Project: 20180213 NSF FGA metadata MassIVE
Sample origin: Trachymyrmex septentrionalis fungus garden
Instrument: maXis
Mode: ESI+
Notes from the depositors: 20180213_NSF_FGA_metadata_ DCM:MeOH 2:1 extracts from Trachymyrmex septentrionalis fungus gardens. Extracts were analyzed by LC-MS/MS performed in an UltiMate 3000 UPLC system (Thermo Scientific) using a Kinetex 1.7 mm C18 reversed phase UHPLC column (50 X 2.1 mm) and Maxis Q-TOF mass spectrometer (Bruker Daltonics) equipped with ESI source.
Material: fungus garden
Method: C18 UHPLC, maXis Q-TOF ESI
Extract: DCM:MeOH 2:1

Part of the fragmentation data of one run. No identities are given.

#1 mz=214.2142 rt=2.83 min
182.0099, 999
163.9985, 825
196.0232, 192
165.0011, 170
200.0172, 166
136.0801, 159
182.0562, 142
143.0167, 115
167.0145, 99
178.0161, 99
146.0683, 94
165.0226, 89
169.1354, 85
137.0584, 76

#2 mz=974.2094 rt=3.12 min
353.1865, 999
322.1693, 503
354.1901, 220
660.0209, 155
355.1859, 120
323.1574, 116
622.0155, 114
323.1853, 113
257.0514, 107
353.1496, 107
209.0830, 103
807.1653, 97
353.0986, 96
638.1776, 95

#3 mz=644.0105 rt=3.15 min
602.0207, 999
644.0107, 575
603.0182, 235
519.9918, 207
562.0137, 185
518.0048, 172
582.0220, 154
371.0549, 148
637.9681, 146
278.9744, 143
396.0247, 143
332.9219, 142
211.0695, 140
377.1071, 137

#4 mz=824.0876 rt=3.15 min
203.0660, 999
644.0058, 762
204.0710, 284
356.3411, 178
536.1168, 151
583.2144, 151
571.1721, 148
383.1102, 131
397.4503, 126
291.1607, 123
613.0799, 121
645.0035, 121
644.0854, 119
580.9518, 111

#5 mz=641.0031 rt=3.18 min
602.0275, 999
641.0005, 326
601.9727, 287
582.0157, 243
562.0135, 232
603.0392, 207
389.1626, 174
546.1140, 154
539.9788, 146
307.1533, 145
312.1178, 143
605.2073, 143
194.9870, 141
418.0925, 141

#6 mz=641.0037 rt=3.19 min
602.0220, 999
373.9857, 205
640.9969, 192
254.9239, 173
582.0047, 164
329.9541, 153
250.1087, 149
251.1328, 143
603.0165, 122
499.2158, 120
435.1807, 118
426.1771, 111
604.2283, 110
206.0886, 108

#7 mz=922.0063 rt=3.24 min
922.0175, 999
253.0506, 253
363.0125, 205
225.0099, 195
500.9199, 164
581.6329, 162
622.0340, 148
630.3175, 140
304.1141, 138
696.1782, 136
310.1052, 132
602.1605, 132
611.1019, 132
899.3579, 130

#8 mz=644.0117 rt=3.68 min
602.0187, 999
644.0135, 406
639.9698, 217
562.0082, 167
534.5857, 165
193.9800, 162
447.9673, 160
465.0331, 158
357.1049, 141
452.2739, 141
606.2371, 140
602.7150, 135
240.0462, 130
253.0812, 130

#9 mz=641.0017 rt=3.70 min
602.0213, 999
424.0613, 229
603.0228, 217
235.0742, 160
601.6887, 153
234.1149, 151
637.9888, 147
517.9660, 144
405.2096, 141
451.1141, 138
605.2542, 137
538.0220, 135
436.1715, 134
541.1729, 129

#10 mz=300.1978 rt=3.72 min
300.1939, 999
200.1428, 154
198.1272, 126
199.1340, 116
121.0809, 92
234.1082, 84
160.9908, 77
185.0815, 72
148.9556, 71
245.1852, 71
184.1100, 66
147.1192, 64
167.0160, 64
199.1119, 64

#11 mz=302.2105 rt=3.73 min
302.2137, 999
300.1995, 225
224.1089, 99
200.1456, 94
183.1153, 93
143.0863, 87
201.1401, 86
133.0659, 85
198.1298, 84
132.9368, 66
153.0829, 59
103.0573, 54
154.0668, 53
284.0410, 53

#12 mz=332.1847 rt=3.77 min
332.1847, 999
230.1117, 322
133.1157, 207
124.1145, 149
175.0673, 144
292.1660, 140
301.1572, 132
239.0513, 130
183.1149, 122
269.1683, 118
203.0403, 117
300.2025, 114
316.0103, 114
175.0149, 112

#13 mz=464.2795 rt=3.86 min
464.2757, 999
150.0945, 318
152.0725, 157
183.1023, 131
195.1073, 128
359.1085, 117
206.0821, 114
279.2035, 114
293.2291, 110
157.1030, 108
248.3123, 106
320.1986, 106
434.6539, 102
174.0916, 100

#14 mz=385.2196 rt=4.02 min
385.2192, 999
163.0706, 300
219.1005, 221
348.2152, 203
227.1403, 193
175.0366, 186
241.0860, 182
171.1207, 170
255.1746, 165
215.1035, 163
331.1991, 160
259.1331, 156
150.0385, 152
266.1677, 151

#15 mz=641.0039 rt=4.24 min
602.0250, 999
603.0229, 227
622.0298, 165
640.9955, 163
377.1602, 140
332.0699, 135
212.0502, 132
593.3066, 125
133.0856, 124
135.0464, 118
182.0488, 117
277.2162, 117
270.1207, 114
622.1777, 114

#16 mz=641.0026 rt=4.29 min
602.0149, 999
148.0513, 348
601.9680, 276
603.0255, 253
256.9994, 251
355.0745, 242
268.0984, 230
482.1695, 193
622.0347, 178
578.1160, 176
287.0528, 174
147.0399, 170
163.0754, 168
385.1909, 168

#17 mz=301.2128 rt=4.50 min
235.0934, 999
135.1192, 849
167.9549, 804
239.1788, 787
243.1786, 760
109.0656, 752
149.0990, 742
173.1134, 742
253.0906, 716
175.0742, 707
186.1335, 690
159.1234, 663
210.1378, 654
225.1711, 654

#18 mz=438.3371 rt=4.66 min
438.3336, 999
303.1740, 120
189.1726, 117
181.1102, 105
337.8257, 99
133.1036, 90
175.1136, 87
337.1686, 87
288.9805, 85
148.0512, 81
331.9467, 78
396.0442, 78
395.9857, 77
311.0695, 76

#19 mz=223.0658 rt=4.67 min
207.0328, 999
189.0286, 207
147.0794, 151
131.0472, 149
192.9912, 141
191.0057, 135
209.0065, 135
121.0984, 130
178.9608, 122
179.0037, 119
163.0354, 114
209.0325, 104
192.0014, 96
121.0907, 88

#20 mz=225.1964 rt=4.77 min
225.1982, 999
144.1190, 210
185.0473, 170
140.0117, 142
97.9908, 133
100.1127, 130
143.1019, 127
211.0280, 127
124.0475, 126
181.0134, 117
117.0727, 115
180.0786, 96
177.0802, 93
183.9579, 87

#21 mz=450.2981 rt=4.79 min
450.3021, 999
388.1545, 124
395.1019, 106
184.0768, 103
149.0188, 99
337.0142, 98
275.1907, 91
163.1185, 90
291.1289, 90
328.1505, 88
133.1051, 87
148.0491, 85
323.1752, 82
188.1435, 81

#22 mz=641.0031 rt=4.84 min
602.0425, 999
602.0043, 463
356.1732, 372
274.1184, 356
359.2247, 350
317.1684, 302
139.0386, 296
545.2299, 293
639.3648, 284
113.0594, 280
340.0723, 277
150.1015, 261
491.0788, 261
379.1519, 252

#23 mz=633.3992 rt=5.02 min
471.3517, 999
472.3548, 426
180.0695, 151
385.1301, 141
317.2146, 134
455.3236, 130
409.1709, 129
277.1760, 121
175.1535, 115
263.1341, 115
319.0773, 107
384.1660, 107
473.3409, 106
411.0409, 105

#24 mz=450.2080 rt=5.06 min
450.2068, 999
390.1856, 527
188.1458, 315
270.1486, 226
136.0542, 158
308.1922, 150
358.0404, 145
266.1774, 142
391.1790, 122
237.1626, 119
337.1393, 114
277.1574, 113
285.1844, 113
328.9920, 112

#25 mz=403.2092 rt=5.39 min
403.2105, 999
286.1982, 276
249.1097, 175
385.2374, 168
250.1196, 151
361.1570, 93
312.1762, 83
177.0907, 76
269.9477, 69
120.9675, 68
128.9951, 66
255.1590, 64
238.1721, 60
158.1064, 59

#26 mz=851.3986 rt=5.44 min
437.1938, 999
438.1941, 331
438.2712, 146
332.0522, 129
622.0338, 111
438.1224, 101
455.1821, 95
809.0406, 95
314.9761, 90
205.1205, 85
260.1273, 84
185.1374, 82
403.6689, 82
557.2673, 80

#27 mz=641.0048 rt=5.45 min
602.0247, 999
437.1727, 376
533.0993, 277
598.3294, 274
115.0825, 271
278.1476, 265
528.8571, 256
303.1228, 253
385.2004, 253
603.0322, 226
581.2778, 211
115.9598, 208
427.1291, 208
352.1192, 199

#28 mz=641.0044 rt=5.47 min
602.0244, 999
207.1720, 464
352.6521, 429
609.8688, 425
317.9992, 417
596.2648, 413
639.2751, 389
603.0214, 385
184.9772, 362
445.1847, 342
621.3788, 338
319.1833, 315
310.0005, 307
209.1179, 299

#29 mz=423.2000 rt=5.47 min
423.2005, 999
147.1173, 162
195.1150, 152
161.0941, 146
195.1457, 146
183.1831, 145
308.2249, 143
274.8845, 133
253.1973, 123
259.1089, 121
167.1259, 110
121.1031, 102
330.1183, 98
405.9472, 97

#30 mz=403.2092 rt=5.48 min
403.2044, 999
201.1655, 199
262.0772, 189
323.2133, 186
244.9805, 170
115.9573, 168
111.0460, 155
374.1507, 155
155.0781, 149
332.1467, 149
375.1827, 135
257.0481, 131
295.2207, 129
266.2628, 124

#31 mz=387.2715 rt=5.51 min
387.2708, 999
154.9301, 130
293.2271, 83
140.0635, 80
287.0872, 73
172.9414, 72
136.9201, 65
248.0850, 64
284.9816, 62
310.2144, 62
323.1134, 60
204.1946, 56
233.0661, 56
301.1710, 54

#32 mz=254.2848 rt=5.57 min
254.2827, 999
111.1163, 107
210.0650, 76
136.0221, 64
192.1001, 64
213.1171, 59
243.0020, 59
240.1876, 57
97.0613, 53
121.0894, 46
185.2166, 45
98.1043, 43
196.1186, 42
134.9892, 40

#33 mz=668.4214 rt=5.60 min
622.0269, 999
337.1035, 512
264.1964, 476
623.0345, 277
540.0099, 220
333.2188, 214
231.1709, 178
420.2507, 143
256.1337, 92
159.1180, 78
295.1528, 78
338.1104, 74
475.9910, 73
640.8469, 70

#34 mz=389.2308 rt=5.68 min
197.0142, 999
95.0844, 905
313.0949, 871
269.9780, 760
233.0311, 743
253.1913, 717
277.1310, 717
315.1636, 717
147.1166, 700
327.2521, 632
331.9321, 598
327.1838, 589
354.9979, 495
264.1047, 461

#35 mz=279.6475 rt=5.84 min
184.0730, 999
104.1084, 267
124.9964, 215
112.9891, 213
210.9668, 208
216.9858, 189
228.9837, 179
133.0932, 178
158.0362, 154
110.9737, 151
172.9555, 138
168.0741, 126
136.9202, 124
131.0036, 120

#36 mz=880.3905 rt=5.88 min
880.3885, 999
820.3681, 169
378.2511, 138
318.2146, 114
495.6596, 110
580.2856, 101
760.3512, 89
195.1098, 82
461.1994, 78
678.0829, 75
162.1251, 70
821.3799, 70
822.3954, 70
509.2078, 67

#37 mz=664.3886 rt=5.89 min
622.0308, 999
664.3876, 679
551.3036, 250
623.0330, 93
552.3146, 80
452.2413, 67
115.0752, 56
533.2960, 41
646.3551, 39
540.0226, 38
315.2101, 37
621.3804, 33
558.0349, 33
623.0743, 32

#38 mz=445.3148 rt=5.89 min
445.3161, 999
143.0817, 114
344.0235, 98
147.1173, 96
217.1674, 90
443.3260, 86
249.1187, 84
157.1283, 69
161.0583, 68
314.9312, 68
273.1770, 65
187.1214, 61
362.1960, 59
338.6547, 58

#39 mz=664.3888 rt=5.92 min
622.0267, 999
664.3875, 310
623.0342, 130
540.0095, 73
551.3082, 43
602.0172, 43
558.0342, 37
621.9581, 37
378.1988, 35
452.2333, 32
377.1755, 29
553.3099, 28
646.3892, 25
333.2177, 24

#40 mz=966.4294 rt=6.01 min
966.4415, 999
906.4221, 460
846.3919, 270
255.1351, 264
610.7023, 227
237.1178, 221
247.0630, 221
768.8554, 204
907.4030, 196
460.2771, 176
611.6917, 176
681.2274, 172
343.1548, 168
502.2071, 161

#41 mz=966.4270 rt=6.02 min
966.4231, 999
274.9614, 224
912.6030, 200
461.1892, 198
320.0449, 180
376.2125, 174
756.2780, 170
875.7896, 169
517.1207, 165
497.3121, 161
537.3036, 160
256.1836, 149
236.1699, 143
762.3386, 143

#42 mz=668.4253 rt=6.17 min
622.0292, 999
264.1949, 696
420.2479, 495
438.2571, 449
159.1149, 370
333.2156, 356
351.2296, 352
256.1317, 325
323.2334, 325
187.1073, 259
231.1673, 207
623.0352, 205
236.2011, 189
282.2048, 186

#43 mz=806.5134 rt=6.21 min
806.5135, 999
691.4012, 71
738.0612, 54
315.2650, 53
368.2012, 51
504.2446, 51
415.0755, 50
690.3043, 49
135.1183, 49
551.5045, 48
467.1829, 47
162.0605, 46
658.4118, 45
379.2509, 45

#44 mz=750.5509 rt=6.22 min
298.2122, 999
411.2951, 914
524.3798, 695
199.1789, 543
227.1808, 503
340.2576, 467
253.1930, 439
637.4662, 421
412.2997, 420
366.2777, 410
592.4429, 380
609.4724, 339
383.3035, 332
496.3996, 307

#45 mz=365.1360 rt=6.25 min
365.1390, 999
123.1148, 108
324.6850, 99
209.1272, 93
175.1472, 88
105.0380, 86
143.0030, 74
213.0818, 71
325.2000, 70
272.0516, 69
203.1428, 66
347.6829, 65
360.1896, 61
302.1857, 60

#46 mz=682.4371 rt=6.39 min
282.2086, 999
420.2509, 938
264.1954, 781
245.1852, 661
438.2583, 537
402.2363, 433
201.1235, 430
173.1304, 411
333.2176, 388
351.2267, 342
184.0737, 333
323.2370, 221
439.2602, 212
265.2030, 169

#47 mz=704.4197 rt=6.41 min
704.4177, 999
591.3385, 228
478.2492, 102
357.1666, 83
359.1868, 71
422.2472, 64
683.4668, 62
184.0613, 59
121.0779, 55
424.3143, 54
140.0645, 52
297.3376, 52
678.4788, 52
642.0369, 51

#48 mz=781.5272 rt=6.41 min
781.5325, 999
184.0766, 158
121.1001, 136
110.0728, 91
360.6875, 82
428.3444, 73
658.2738, 63
777.5720, 63
341.2112, 62
460.2999, 62
688.3181, 60
361.2272, 59
525.1090, 59
454.0445, 57

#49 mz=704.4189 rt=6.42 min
704.4152, 999
592.3635, 80
591.3285, 77
184.0762, 68
605.3597, 65
187.1116, 51
492.2888, 45
686.3982, 42
642.3758, 40
644.0090, 40
593.3353, 39
592.2721, 37
481.1605, 35
503.2423, 35

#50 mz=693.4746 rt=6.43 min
693.4728, 999
690.4112, 141
691.3658, 88
577.3155, 84
319.1989, 75
648.3589, 67
657.4474, 67
348.2848, 61
577.1506, 60
380.2985, 59
133.0832, 57
360.6904, 55
253.1233, 52
375.6645, 52

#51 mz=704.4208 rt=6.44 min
704.4230, 999
605.3446, 189
131.0891, 74
545.3356, 74
362.2006, 70
548.3078, 68
154.0766, 67
167.9382, 62
702.4560, 62
407.3317, 61
591.3455, 56
301.1247, 52
395.2027, 51
539.3604, 51

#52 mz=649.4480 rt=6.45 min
649.4474, 999
184.0696, 63
147.0847, 57
122.0921, 45
203.1787, 44
131.1592, 44
201.1654, 43
310.2104, 41
186.0778, 41
354.6854, 41
514.2712, 40
211.0548, 40
299.1961, 39
390.3045, 37

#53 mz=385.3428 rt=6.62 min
268.3007, 999
310.3175, 435
385.3434, 362
311.3039, 322
121.1006, 280
269.3047, 221
135.1193, 202
229.1275, 176
163.1518, 164
107.0848, 161
256.2479, 161
195.1462, 153
383.1980, 149
97.0620, 141

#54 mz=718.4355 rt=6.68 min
718.4366, 999
448.1755, 134
605.3569, 122
184.0770, 107
657.3864, 105
339.1762, 72
266.1222, 69
403.2074, 60
700.4346, 56
506.2861, 56
533.6882, 55
167.9939, 51
538.2644, 51
367.7076, 51

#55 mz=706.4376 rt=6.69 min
706.4394, 999
593.3445, 148
184.0765, 136
593.3842, 116
594.3533, 102
480.2736, 88
688.4186, 61
185.0716, 57
105.0708, 54
213.1393, 54
323.2240, 50
599.2523, 47
502.2492, 46
458.2328, 45

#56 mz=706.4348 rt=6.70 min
706.4304, 999
184.0702, 431
593.3513, 384
350.1795, 101
525.3486, 91
344.6880, 86
505.3031, 86
593.2644, 86
619.3637, 86
333.2744, 85
575.3655, 79
326.1858, 77
136.0636, 72
545.2400, 69

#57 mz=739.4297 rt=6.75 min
739.4266, 999
320.1029, 191
642.7686, 164
170.1101, 152
571.9778, 152
204.0692, 146
184.1253, 145
228.1576, 145
299.8611, 137
259.0765, 133
374.2972, 133
186.0768, 132
481.3791, 132
715.9687, 129

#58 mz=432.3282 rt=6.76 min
432.3278, 999
411.3651, 128
379.3527, 123
121.1057, 105
163.1553, 100
160.1158, 99
341.2437, 99
263.1781, 96
143.0868, 91
287.2808, 91
203.1346, 87
149.1357, 82
183.1368, 82
177.1639, 80

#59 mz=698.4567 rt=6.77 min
184.0733, 999
523.4775, 126
665.4756, 109
186.1388, 106
271.1533, 102
293.0433, 101
698.4532, 87
502.1597, 87
109.0989, 84
419.2259, 80
185.0764, 79
448.2736, 79
664.4736, 79
227.1257, 77

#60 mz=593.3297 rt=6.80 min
593.3309, 999
533.2783, 125
110.0766, 121
175.1567, 102
515.3158, 101
374.0724, 96
328.2344, 93
476.8365, 87
290.1530, 85
484.2807, 85
107.0831, 83
171.1168, 83
362.2113, 82
131.0902, 81

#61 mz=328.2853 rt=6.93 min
326.3750, 999
149.0943, 179
186.2254, 175
118.0831, 156
193.1575, 141
267.1837, 140
205.1602, 131
185.1367, 105
225.1640, 102
97.0474, 97
160.0667, 97
326.2844, 97
285.1352, 81
243.2312, 70

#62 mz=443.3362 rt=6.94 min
443.3320, 999
175.0632, 84
183.1081, 80
399.3243, 78
109.1009, 75
214.0998, 75
250.1807, 75
203.1819, 74
162.1272, 70
227.1429, 70
199.9462, 69
147.1154, 66
185.0771, 66
355.2250, 66

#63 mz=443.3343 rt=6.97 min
443.3318, 999
289.2476, 184
365.1600, 157
179.1070, 142
223.1511, 139
213.1587, 135
134.1032, 132
226.0970, 132
191.0843, 127
255.1629, 125
251.1744, 120
315.1564, 120
179.0672, 118
272.9211, 111

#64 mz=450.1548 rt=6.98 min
135.0823, 999
450.1503, 547
394.0836, 327
107.0869, 212
107.0475, 194
252.2065, 194
201.1567, 192
316.0803, 184
175.1484, 163
159.1209, 152
393.3593, 150
195.1335, 141
121.1029, 138
378.1875, 138

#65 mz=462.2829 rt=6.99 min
462.2820, 999
163.1132, 273
342.2405, 229
290.1361, 163
402.2693, 155
164.1495, 151
161.1323, 145
194.0797, 139
442.3395, 137
137.0615, 127
305.1609, 126
413.1980, 124
134.0590, 121
184.0710, 121

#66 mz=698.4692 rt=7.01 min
294.2423, 999
450.2994, 737
256.1301, 615
567.3770, 466
363.2618, 453
266.2456, 371
381.2729, 362
312.2463, 348
353.2777, 338
468.3049, 305
231.1702, 303
485.3301, 285
432.2783, 267
532.3513, 230

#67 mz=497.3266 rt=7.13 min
497.3222, 999
192.1055, 170
439.2708, 165
401.2568, 144
149.1319, 139
161.1398, 135
135.0753, 132
115.0771, 128
429.3253, 125
120.0926, 121
316.2320, 121
119.0857, 118
235.2315, 116
217.0917, 112

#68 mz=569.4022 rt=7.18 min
569.4003, 999
185.1268, 64
257.0605, 64
98.9881, 60
335.2050, 57
425.2592, 55
392.2835, 54
553.1823, 49
567.3799, 48
197.0976, 47
143.0911, 45
511.2634, 44
171.1185, 44
250.1426, 44

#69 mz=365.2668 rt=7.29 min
365.2644, 999
179.0389, 236
169.0632, 205
200.2030, 205
284.3068, 197
189.0444, 159
333.2061, 155
131.0622, 153
263.0801, 143
290.1595, 143
241.1211, 131
240.1822, 121
231.1018, 105
256.2941, 105

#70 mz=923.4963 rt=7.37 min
923.4929, 999
164.9262, 156
921.9534, 122
120.0834, 118
545.2752, 118
635.3810, 116
411.3564, 112
458.2971, 107
592.4657, 105
184.0936, 101
365.2399, 93
669.2084, 93
520.2509, 91
167.9296, 89

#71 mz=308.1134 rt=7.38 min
167.9936, 999
169.9895, 153
308.1122, 104
168.9903, 38
166.9957, 37
205.1486, 32
204.8909, 30
168.0388, 30
137.0121, 29
198.0495, 26
169.9684, 25

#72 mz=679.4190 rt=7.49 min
679.4197, 999
184.0738, 103
514.4149, 34
197.1283, 33
325.1891, 32
677.4018, 31
324.1796, 30
278.9335, 29
368.2775, 28
317.2145, 28
659.4332, 27
354.6641, 25
256.1545, 24
275.2364, 23

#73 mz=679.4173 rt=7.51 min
679.4144, 999
115.0869, 60
249.1812, 60
481.3724, 52
184.0705, 52
122.0651, 49
232.1339, 49
434.1970, 48
160.0904, 48
660.4499, 47
177.0358, 45
303.1467, 42
642.4874, 42
513.4174, 40

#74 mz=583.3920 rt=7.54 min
583.3954, 999
558.0201, 239
245.1444, 105
323.2495, 96
227.1039, 86
183.0608, 85
538.0107, 82
457.3082, 80
492.2693, 77
230.1272, 76
442.2657, 75
123.0824, 75
486.2453, 74
204.1197, 70

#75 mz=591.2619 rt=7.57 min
591.2573, 999
531.2393, 197
530.3353, 164
280.1560, 126
532.2493, 104
241.1035, 87
223.0884, 83
207.1410, 78
531.3591, 70
487.2411, 68
236.1196, 65
379.2243, 64
445.2531, 63
208.1429, 58

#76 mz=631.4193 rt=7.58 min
631.4147, 999
271.2093, 88
131.0840, 74
171.1105, 74
198.0815, 74
629.4156, 73
325.2612, 71
447.1594, 71
149.1308, 70
191.0161, 70
607.3687, 70
135.0454, 67
277.1461, 65
374.1150, 64

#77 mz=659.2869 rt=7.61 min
659.2859, 999
657.5101, 77
111.0436, 58
490.8052, 58
601.2448, 51
306.1624, 51
657.4133, 48
269.0691, 47
165.1391, 45
240.0566, 45
147.1134, 42
349.2140, 42
339.1855, 41
182.0025, 40

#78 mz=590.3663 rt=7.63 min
533.2552, 999
590.3661, 183
534.2596, 163
505.2230, 161
460.2262, 158
461.2342, 106
565.2803, 99
564.2384, 98
492.2552, 89
418.2192, 53
530.3362, 47
487.2503, 45
473.2253, 44
447.2279, 44

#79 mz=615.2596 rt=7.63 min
539.2425, 999
613.4088, 979
540.2418, 716
612.4130, 365
510.1959, 349
541.2430, 235
203.0556, 174
299.2058, 163
152.0701, 146
438.3698, 142
489.3343, 135
327.1555, 132
303.1146, 131
469.3716, 129

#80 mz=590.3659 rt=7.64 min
533.2552, 999
534.2585, 266
590.3608, 222
530.3372, 218
588.3570, 203
473.2291, 147
461.2299, 137
505.2235, 120
492.2398, 107
330.1003, 102
194.1268, 99
199.1119, 97
445.1873, 95
255.2084, 91

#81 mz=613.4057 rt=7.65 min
613.4128, 999
203.0531, 599
540.2493, 278
412.3699, 209
539.2467, 202
131.0468, 137
184.0973, 132
205.0603, 129
558.2607, 125
147.0810, 120
372.1939, 120
255.1371, 119
253.1105, 118
358.1600, 118

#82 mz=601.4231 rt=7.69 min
491.2816, 999
186.1247, 990
389.2522, 958
543.3697, 826
598.4206, 762
175.1288, 702
233.1703, 662
447.2991, 629
563.3728, 625
162.0554, 620
544.3834, 575
505.3301, 570
117.0904, 543
313.1977, 529

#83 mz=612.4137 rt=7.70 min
612.4177, 999
181.0877, 93
270.1971, 92
447.2941, 88
283.2664, 87
466.3118, 82
448.3097, 77
515.3021, 73
354.2663, 67
359.1762, 64
553.3547, 58
315.2159, 57
541.2133, 56
145.1018, 55

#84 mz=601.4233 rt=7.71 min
505.3355, 999
117.0910, 619
389.2541, 603
598.4312, 545
543.3838, 533
331.2069, 495
584.4478, 489
486.3562, 447
563.3611, 431
599.4370, 397
273.1837, 365
407.3110, 359
181.1550, 355
371.2371, 346

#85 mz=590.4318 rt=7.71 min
175.1330, 999
117.0906, 564
251.1821, 416
530.3472, 413
529.1411, 322
531.3342, 301
170.9159, 293
331.2182, 279
239.1523, 277
418.2275, 277
262.1463, 269
313.2080, 269
310.2300, 250
158.1220, 244

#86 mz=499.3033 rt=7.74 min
499.3038, 999
335.2188, 151
423.3141, 53
336.2189, 32
209.1219, 28
149.1325, 25
497.3617, 23
217.1047, 23
247.1987, 22
229.1969, 20
432.1559, 20
497.3167, 20
387.2369, 20
402.1553, 19

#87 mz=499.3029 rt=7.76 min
499.3022, 999
484.3639, 71
442.3000, 64
335.2253, 58
335.1909, 54
177.1549, 53
341.2428, 52
423.3327, 47
145.1034, 46
135.0812, 45
387.2458, 42
215.0529, 41
190.0574, 38
353.2895, 36

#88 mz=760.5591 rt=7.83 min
184.0725, 999
276.2305, 535
540.4667, 424
548.4728, 382
519.4571, 318
406.3182, 299
294.2380, 267
169.1111, 264
364.3233, 248
308.2604, 232
115.0751, 227
336.2849, 225
272.2617, 220
710.5206, 218

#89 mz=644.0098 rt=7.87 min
641.4302, 999
641.9338, 847
642.4399, 292
184.0795, 109
188.0684, 92
563.9970, 90
317.2675, 89
122.0176, 85
373.1832, 81
405.2859, 79
169.0527, 78
280.1553, 74
480.3074, 72
408.3284, 71

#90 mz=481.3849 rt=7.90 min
481.3856, 999
421.3369, 272
175.1566, 171
168.0667, 169
166.0934, 162
140.0698, 157
184.0751, 145
125.0996, 134
169.0632, 134
159.0770, 133
281.1802, 125
311.0526, 125
151.1488, 122
230.0388, 122

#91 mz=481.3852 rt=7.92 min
481.3870, 999
140.0700, 569
168.0615, 496
479.2873, 223
227.1537, 175
189.1639, 147
135.0818, 130
166.0453, 127
193.1933, 125
337.2782, 120
381.2457, 120
451.3354, 120
228.0876, 119
317.2488, 112
